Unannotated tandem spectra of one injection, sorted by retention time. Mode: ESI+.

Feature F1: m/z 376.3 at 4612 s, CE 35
peakList = [(359.0,100.00),(358.1,61.47),(341.3,50.10),(327.3,19.69),(313.1,11.65),(303.3,10.71),(345.0,10.49),(367.1,9.88),(217.0,8.95),(355.5,8.43),(348.3,7.93),(331.4,7.06),(235.3,6.82),(334.8,6.78)]

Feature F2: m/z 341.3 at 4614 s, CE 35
peakList = [(325.2,100.00),(307.2,4.16)]

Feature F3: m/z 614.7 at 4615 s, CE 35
peakList = [(596.3,100.00),(571.4,82.71),(574.0,74.90),(578.0,71.09),(297.1,59.08),(505.1,57.81),(518.4,54.54),(376.4,48.75),(386.2,48.73),(565.5,46.53),(598.5,45.39),(222.1,42.50),(527.4,39.43),(499.0,36.67)]

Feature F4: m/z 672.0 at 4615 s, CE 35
peakList = [(653.3,100.00),(616.3,61.82),(614.1,52.15),(641.9,47.46),(636.6,44.36),(332.9,42.46),(662.3,40.38),(459.8,38.79),(473.6,37.72),(625.9,37.11),(567.7,32.13),(654.9,31.10),(371.1,29.47),(553.5,29.39)]

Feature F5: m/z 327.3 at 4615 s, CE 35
peakList = [(310.2,100.00),(282.2,20.39),(252.0,10.10),(250.2,6.75),(292.4,5.26),(228.1,4.82),(297.0,4.55),(300.2,4.19)]

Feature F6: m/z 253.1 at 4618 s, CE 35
peakList = [(236.0,100.00),(206.0,55.08),(218.1,22.30),(151.9,19.36),(151.0,16.98),(175.9,13.56),(172.2,6.24),(188.1,6.12),(146.0,5.91),(161.9,5.63),(190.1,5.23),(226.1,5.10),(208.0,5.07),(224.1,4.89)]

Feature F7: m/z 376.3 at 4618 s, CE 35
peakList = [(341.2,100.00),(359.1,96.73),(358.2,57.08),(340.6,51.12),(327.1,40.75),(286.0,35.06),(232.6,29.15),(345.2,28.08),(202.7,25.71),(315.9,24.49),(239.0,24.45),(330.6,21.03),(181.1,20.08),(280.2,15.99)]

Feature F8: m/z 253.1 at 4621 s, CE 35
peakList = [(236.1,100.00),(206.0,57.32),(152.0,20.12),(218.0,15.33),(175.9,14.67),(150.8,13.34),(162.0,9.35),(226.0,7.40),(239.0,6.40),(208.1,6.22),(188.0,6.17),(237.1,6.16),(200.0,5.12),(190.1,5.06)]

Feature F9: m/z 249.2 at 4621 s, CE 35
peakList = [(172.9,100.00),(114.8,24.13),(231.1,19.59),(116.9,14.81),(221.1,7.38),(203.1,6.82),(174.9,6.54),(207.1,5.50)]

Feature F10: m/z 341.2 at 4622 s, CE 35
peakList = [(324.2,100.00),(248.3,6.26)]

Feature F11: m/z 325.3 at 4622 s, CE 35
peakList = [(269.2,100.00),(307.2,33.37),(268.2,19.31),(247.2,9.91),(288.8,6.63)]

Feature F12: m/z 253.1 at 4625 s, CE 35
peakList = [(236.0,100.00),(206.0,56.45),(218.1,24.63),(152.0,22.41),(150.9,21.56),(176.0,13.44),(162.0,9.52),(210.0,9.07),(188.1,8.78),(237.1,8.40),(208.1,8.21),(226.0,7.61),(189.9,5.87),(253.2,4.35)]

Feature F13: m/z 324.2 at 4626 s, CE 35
peakList = [(268.1,100.00)]

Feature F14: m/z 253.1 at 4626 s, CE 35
peakList = [(236.0,100.00),(206.0,53.71),(151.0,19.73),(152.0,16.88),(218.1,16.81),(176.0,15.78),(226.1,10.49),(162.0,10.15),(188.0,9.49),(172.0,8.11),(208.2,7.03),(237.0,6.66),(210.1,6.41),(146.0,6.13)]

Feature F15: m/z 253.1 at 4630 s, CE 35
peakList = [(236.0,100.00),(206.0,52.69),(218.0,21.81),(151.0,19.13),(151.9,16.94),(172.0,10.02),(176.0,9.92),(208.1,9.03),(239.0,7.05),(188.1,5.96),(194.0,5.27),(162.1,4.84),(210.1,4.53),(200.0,4.25)]

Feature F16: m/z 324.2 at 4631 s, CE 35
peakList = [(268.1,100.00)]

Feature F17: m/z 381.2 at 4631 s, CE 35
peakList = [(363.3,100.00),(291.0,17.47),(321.2,4.00)]

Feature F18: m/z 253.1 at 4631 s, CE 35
peakList = [(236.0,100.00),(206.0,55.27),(151.9,28.44),(150.9,21.52),(218.1,16.22),(176.0,10.29),(239.2,8.54),(208.1,8.50),(237.1,7.59),(226.1,7.30),(161.9,7.29),(172.1,6.03),(200.0,5.67),(146.0,5.64)]

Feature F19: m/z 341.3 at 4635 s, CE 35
peakList = [(325.2,100.00),(307.3,4.49)]

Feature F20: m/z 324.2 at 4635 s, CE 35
peakList = [(268.1,100.00)]

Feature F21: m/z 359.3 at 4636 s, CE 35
peakList = [(341.2,100.00),(323.2,9.62),(251.2,8.84),(265.2,5.29),(268.8,4.10),(313.2,4.05)]

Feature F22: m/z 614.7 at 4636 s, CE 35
peakList = [(470.2,100.00),(261.0,97.66),(597.2,97.27),(369.2,90.19),(465.0,89.50),(397.2,87.79),(570.1,84.77),(336.5,77.73),(526.3,73.44),(518.7,73.39),(527.1,60.84),(467.4,59.81),(596.2,55.96),(393.2,54.98)]

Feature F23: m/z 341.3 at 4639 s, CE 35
peakList = [(325.2,100.00)]

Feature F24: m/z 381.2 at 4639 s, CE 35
peakList = [(363.2,100.00),(290.9,14.54),(364.3,6.59),(345.3,4.09),(323.3,4.07),(321.1,4.02)]

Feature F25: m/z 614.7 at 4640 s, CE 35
peakList = [(596.9,100.00),(595.8,34.62),(434.0,33.64),(307.3,33.20),(572.7,32.57),(553.2,30.47),(315.4,26.00),(490.2,20.84),(597.6,18.74),(228.9,17.27),(549.4,16.89),(333.5,16.19),(551.7,15.69),(359.3,14.34)]

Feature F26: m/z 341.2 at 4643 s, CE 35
peakList = [(325.2,100.00),(307.2,4.00)]

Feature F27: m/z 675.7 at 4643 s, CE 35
peakList = [(545.6,100.00),(356.4,70.95),(629.1,63.28),(498.7,47.29),(657.9,46.36),(663.3,39.70),(639.2,37.99),(613.3,36.01),(656.9,35.52),(287.1,34.77),(618.3,33.72),(631.2,29.76),(529.3,29.08),(527.1,28.83)]

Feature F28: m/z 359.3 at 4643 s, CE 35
peakList = [(341.2,100.00),(251.3,12.26),(265.4,6.81),(269.0,6.60)]

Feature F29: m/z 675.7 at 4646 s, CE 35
peakList = [(657.5,100.00),(640.1,93.12),(502.9,56.79),(613.3,45.63),(544.2,43.33),(629.2,41.80),(455.2,36.33),(355.4,35.33),(546.2,32.30),(614.9,30.69),(214.4,29.61),(658.6,28.61),(604.4,27.98),(524.9,27.42)]

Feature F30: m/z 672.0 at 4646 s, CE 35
peakList = [(654.3,100.00),(637.5,96.97),(653.3,78.08),(397.7,57.28),(347.3,54.10),(497.3,52.98),(335.5,45.87),(464.4,44.70),(539.6,42.43),(643.2,41.26),(636.1,37.62),(260.8,32.74),(325.1,32.23),(598.1,32.15)]

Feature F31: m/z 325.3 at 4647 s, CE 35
peakList = [(269.1,100.00),(307.1,43.99),(268.2,24.45),(289.0,10.25),(247.3,9.67),(267.4,4.86),(108.9,4.16)]

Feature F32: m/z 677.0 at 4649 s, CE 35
peakList = [(658.8,100.00),(461.6,71.48),(659.5,64.89),(603.5,50.59),(279.3,36.62),(259.3,30.74),(640.2,26.07),(648.1,25.46),(363.0,25.44),(520.2,23.21),(493.6,22.68),(338.1,22.40),(365.1,20.91),(602.5,17.91)]

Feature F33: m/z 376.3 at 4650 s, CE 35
peakList = [(359.1,100.00),(341.2,72.27),(358.2,67.43),(348.1,23.91),(327.0,22.92),(308.3,12.61),(327.7,12.55),(344.9,12.55),(154.8,12.30),(335.2,11.33),(284.2,11.16),(290.7,11.09),(206.1,10.30),(344.0,10.15)]

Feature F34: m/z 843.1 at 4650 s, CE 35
peakList = [(825.0,100.00),(825.7,24.04),(750.1,22.52),(617.3,18.02),(503.1,17.88),(799.8,16.98),(796.1,13.54),(309.1,13.33),(781.5,11.33),(783.3,10.88),(516.2,10.87),(665.9,10.59),(708.7,10.53),(653.9,10.06)]

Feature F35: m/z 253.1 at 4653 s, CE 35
peakList = [(236.0,100.00),(206.0,50.88),(218.1,25.66),(152.0,20.58),(176.1,14.93),(150.9,14.36),(226.0,8.69),(172.0,7.59),(210.0,7.14),(161.9,6.99),(208.1,6.63),(200.1,5.30),(188.0,4.79)]

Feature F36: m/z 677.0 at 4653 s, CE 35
peakList = [(659.1,100.00),(665.7,87.74),(658.3,85.94),(265.3,56.88),(465.4,36.40),(603.4,33.50),(629.5,30.20),(339.3,28.88),(259.2,27.81),(627.1,27.32),(590.2,27.17),(375.4,22.41),(617.6,21.15),(582.2,20.52)]

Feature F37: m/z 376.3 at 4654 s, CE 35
peakList = [(358.3,100.00),(359.1,71.14),(341.2,57.81),(327.2,46.04),(286.0,21.96),(367.5,20.39),(213.0,13.61),(312.3,13.51),(335.0,13.12),(330.1,12.34),(345.0,11.40),(267.3,11.25),(169.2,10.69),(247.0,10.05)]

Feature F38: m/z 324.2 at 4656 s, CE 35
peakList = [(268.1,100.00)]

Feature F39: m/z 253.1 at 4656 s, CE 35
peakList = [(236.0,100.00),(205.9,52.05),(218.0,21.64),(150.9,16.39),(152.0,16.20),(176.0,10.50),(226.1,9.73),(188.0,7.71),(208.1,7.24),(210.1,6.77),(172.1,6.34),(162.1,6.01),(239.0,4.55),(200.0,4.28)]

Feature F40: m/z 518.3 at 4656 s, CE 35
peakList = [(500.3,100.00),(184.0,29.49)]

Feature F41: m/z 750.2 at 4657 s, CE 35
peakList = [(732.2,100.00),(717.4,69.04),(713.4,64.01),(731.0,59.52),(689.5,56.10),(554.6,50.93),(633.6,49.85),(506.4,47.36),(495.4,42.94),(703.4,40.21),(719.3,38.84),(251.2,34.69),(491.8,34.28),(299.3,31.18)]

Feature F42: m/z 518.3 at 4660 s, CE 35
peakList = [(500.3,100.00),(184.0,41.31)]

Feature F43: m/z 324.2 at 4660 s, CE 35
peakList = [(268.1,100.00)]

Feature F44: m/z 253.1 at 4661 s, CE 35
peakList = [(236.0,100.00),(206.0,45.14),(218.0,19.48),(150.8,16.69),(176.0,14.65),(152.0,13.00),(208.1,11.48),(226.1,8.61),(210.1,7.12),(239.1,6.08),(172.1,6.05),(162.0,5.90),(188.0,5.70),(200.0,5.26)]

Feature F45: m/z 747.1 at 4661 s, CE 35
peakList = [(728.0,100.00),(671.3,70.02),(547.5,64.50),(729.2,57.37),(638.0,46.02),(710.6,46.02),(646.3,41.92),(514.6,39.26),(335.3,35.47),(541.4,34.64),(470.1,33.57),(729.9,32.15),(363.2,31.74),(384.8,30.47)]

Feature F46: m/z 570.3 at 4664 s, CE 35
peakList = [(423.3,100.00),(441.2,64.55),(366.3,45.63),(338.2,25.63),(495.3,8.38)]

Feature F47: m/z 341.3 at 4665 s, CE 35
peakList = [(325.2,100.00)]

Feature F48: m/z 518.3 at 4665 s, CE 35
peakList = [(500.4,100.00),(184.0,35.57)]

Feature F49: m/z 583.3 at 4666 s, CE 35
peakList = [(565.3,100.00),(568.3,81.10),(402.3,23.56),(569.3,18.43),(548.3,15.27),(566.4,9.77),(523.4,8.61),(567.3,4.80),(510.1,4.33),(352.1,4.14)]

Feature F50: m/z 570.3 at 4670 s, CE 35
peakList = [(423.3,100.00),(441.1,58.84),(366.2,45.09),(338.3,26.98),(495.2,7.61),(552.3,4.77)]

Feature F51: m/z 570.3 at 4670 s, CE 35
peakList = [(423.3,100.00),(441.2,75.15),(366.2,44.51),(424.3,34.50),(338.2,25.63),(442.2,21.79),(367.3,15.48),(339.2,8.76),(495.2,7.72),(552.3,4.88),(553.2,4.23)]

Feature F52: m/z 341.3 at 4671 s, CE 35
peakList = [(325.2,100.00)]

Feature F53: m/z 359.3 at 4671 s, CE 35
peakList = [(341.2,100.00),(251.1,28.27),(265.3,7.95),(323.1,5.89),(247.0,5.00),(350.1,4.15),(138.8,4.11),(128.9,4.08)]

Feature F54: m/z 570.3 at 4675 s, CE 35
peakList = [(423.3,100.00),(441.2,52.59),(366.2,47.66),(338.2,24.28),(495.2,6.88)]

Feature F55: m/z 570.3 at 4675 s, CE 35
peakList = [(423.3,100.00),(441.1,76.42),(366.2,44.63),(424.3,31.42),(338.2,24.02),(442.2,17.46),(367.2,13.77),(495.2,8.76),(339.3,7.24),(552.4,4.35)]

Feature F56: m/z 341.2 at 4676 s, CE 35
peakList = [(325.2,100.00)]

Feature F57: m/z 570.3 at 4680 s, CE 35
peakList = [(423.3,100.00),(441.2,76.61),(366.2,49.73),(424.3,32.67),(338.3,24.34),(442.2,17.76),(367.2,14.49),(495.2,9.27),(339.4,6.39),(552.3,4.65)]

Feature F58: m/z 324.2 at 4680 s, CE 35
peakList = [(268.1,100.00)]

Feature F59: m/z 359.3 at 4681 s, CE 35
peakList = [(341.2,100.00),(251.3,11.32),(265.3,8.20),(342.2,4.48)]

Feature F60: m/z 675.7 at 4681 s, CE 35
peakList = [(657.2,100.00),(639.1,55.71),(473.0,55.62),(457.1,52.59),(308.0,50.93),(645.2,50.54),(494.8,47.41),(359.2,46.24),(380.3,45.29),(363.0,44.34),(475.2,34.30),(640.4,33.42),(531.5,32.40),(506.5,30.37)]

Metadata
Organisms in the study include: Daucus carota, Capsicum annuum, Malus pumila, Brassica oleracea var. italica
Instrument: LTQ-FT (Thermo Fisher Scientific)
Sample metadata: isolate: KDRI2022_SE62_KP012; organism: Allium cepa; tissue: peeled bulb
Dataset: LC-MS analysis of 15 vegetables and fruits
